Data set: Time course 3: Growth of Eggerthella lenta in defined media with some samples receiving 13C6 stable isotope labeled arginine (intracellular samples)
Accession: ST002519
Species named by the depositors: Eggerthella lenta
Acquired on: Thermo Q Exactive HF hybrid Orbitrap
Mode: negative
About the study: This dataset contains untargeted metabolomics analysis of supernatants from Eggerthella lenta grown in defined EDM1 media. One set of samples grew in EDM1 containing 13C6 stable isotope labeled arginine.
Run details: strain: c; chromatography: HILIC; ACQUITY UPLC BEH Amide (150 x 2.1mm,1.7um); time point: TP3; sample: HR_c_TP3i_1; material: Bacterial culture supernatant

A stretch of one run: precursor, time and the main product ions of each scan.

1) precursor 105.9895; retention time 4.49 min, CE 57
(59.996,100)
(105.989,12)

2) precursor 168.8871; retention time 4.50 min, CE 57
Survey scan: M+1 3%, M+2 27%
(61.988,22)
(122.894,100)

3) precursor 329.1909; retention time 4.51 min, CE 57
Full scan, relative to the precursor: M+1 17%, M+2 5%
(197.861,11)
(223.845,16)
(261.806,12)
(279.900,10)
(329.190,100)

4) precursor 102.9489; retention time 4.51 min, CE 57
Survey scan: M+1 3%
(61.207,28)
(68.539,31)
(74.123,34)
(87.925,100)
(89.926,57)

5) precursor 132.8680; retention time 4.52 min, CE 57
(86.973,1)
(109.824,1)
(132.868,100)

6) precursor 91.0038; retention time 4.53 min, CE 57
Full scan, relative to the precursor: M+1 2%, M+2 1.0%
(53.020,83)
(70.418,100)
(75.070,89)

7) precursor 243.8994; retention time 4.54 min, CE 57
(61.988,100)
(197.907,13)
(243.900,31)

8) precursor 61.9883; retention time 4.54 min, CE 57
(61.988,100)

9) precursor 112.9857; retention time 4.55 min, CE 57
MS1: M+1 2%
(68.996,100)

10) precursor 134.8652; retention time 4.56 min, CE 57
(92.026,1)
(107.036,1)
(134.865,100)

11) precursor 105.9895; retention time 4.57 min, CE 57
(59.996,100)
(105.989,12)

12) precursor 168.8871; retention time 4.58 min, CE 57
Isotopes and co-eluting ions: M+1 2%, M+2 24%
(61.988,21)
(122.894,100)

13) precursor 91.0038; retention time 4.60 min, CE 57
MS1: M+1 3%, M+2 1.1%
(67.982,97)
(87.163,100)

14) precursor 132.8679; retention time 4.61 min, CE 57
(62.061,1)
(104.906,1)
(132.868,100)

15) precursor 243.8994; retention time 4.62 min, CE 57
(61.988,100)
(103.920,5)
(197.907,13)
(243.900,26)

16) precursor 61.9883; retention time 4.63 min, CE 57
(61.988,100)

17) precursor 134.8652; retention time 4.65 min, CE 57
(52.045,1)
(92.026,1)
(104.905,1)
(134.865,100)

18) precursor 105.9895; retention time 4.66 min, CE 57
(59.996,100)
(105.989,12)

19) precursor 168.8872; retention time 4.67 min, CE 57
(61.988,23)
(122.894,100)

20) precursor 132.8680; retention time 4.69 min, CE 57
(72.921,1)
(104.901,1)
(132.868,100)

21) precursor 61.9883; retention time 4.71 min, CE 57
(61.988,100)

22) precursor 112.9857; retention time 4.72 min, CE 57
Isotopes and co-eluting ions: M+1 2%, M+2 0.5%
(68.996,100)

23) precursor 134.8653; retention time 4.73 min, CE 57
(92.026,1)
(104.956,1)
(134.865,100)

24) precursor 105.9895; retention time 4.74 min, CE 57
(59.996,100)
(105.989,14)

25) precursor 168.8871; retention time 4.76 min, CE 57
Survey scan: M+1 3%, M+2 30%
(61.988,22)
(122.894,100)

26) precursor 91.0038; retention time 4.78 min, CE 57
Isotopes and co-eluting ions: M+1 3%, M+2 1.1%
(51.029,94)
(58.562,89)
(71.794,100)
(82.741,96)

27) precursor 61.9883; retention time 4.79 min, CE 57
(61.988,100)

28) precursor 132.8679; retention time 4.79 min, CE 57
(104.908,1)
(115.124,1)
(132.868,100)

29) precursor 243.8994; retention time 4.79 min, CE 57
(61.988,100)
(103.920,5)
(197.907,12)
(243.900,30)

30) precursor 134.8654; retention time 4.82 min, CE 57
(65.014,2)
(72.057,1)
(92.025,6)
(107.036,1)
(134.865,100)

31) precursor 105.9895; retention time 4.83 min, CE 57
(59.996,100)
(105.989,11)

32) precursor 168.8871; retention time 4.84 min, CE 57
(61.988,19)
(122.894,100)

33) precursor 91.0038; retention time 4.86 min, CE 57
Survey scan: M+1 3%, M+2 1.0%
(51.382,79)
(54.196,63)
(62.129,74)
(65.795,80)
(83.977,100)

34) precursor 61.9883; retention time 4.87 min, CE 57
(61.988,100)

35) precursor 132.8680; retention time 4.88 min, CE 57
(132.837,2)
(132.868,100)
(132.892,2)

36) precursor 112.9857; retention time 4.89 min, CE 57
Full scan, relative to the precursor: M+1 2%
(68.996,100)
(112.985,5)

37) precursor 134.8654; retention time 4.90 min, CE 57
(84.909,1)
(92.026,1)
(134.865,100)

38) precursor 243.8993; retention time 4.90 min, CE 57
(61.988,100)
(103.920,5)
(197.907,17)
(243.900,33)

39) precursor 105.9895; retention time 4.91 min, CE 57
(59.996,100)
(105.989,11)

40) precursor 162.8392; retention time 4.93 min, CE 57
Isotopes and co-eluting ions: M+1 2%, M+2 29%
(61.988,15)
(112.150,2)
(113.122,2)
(162.839,100)
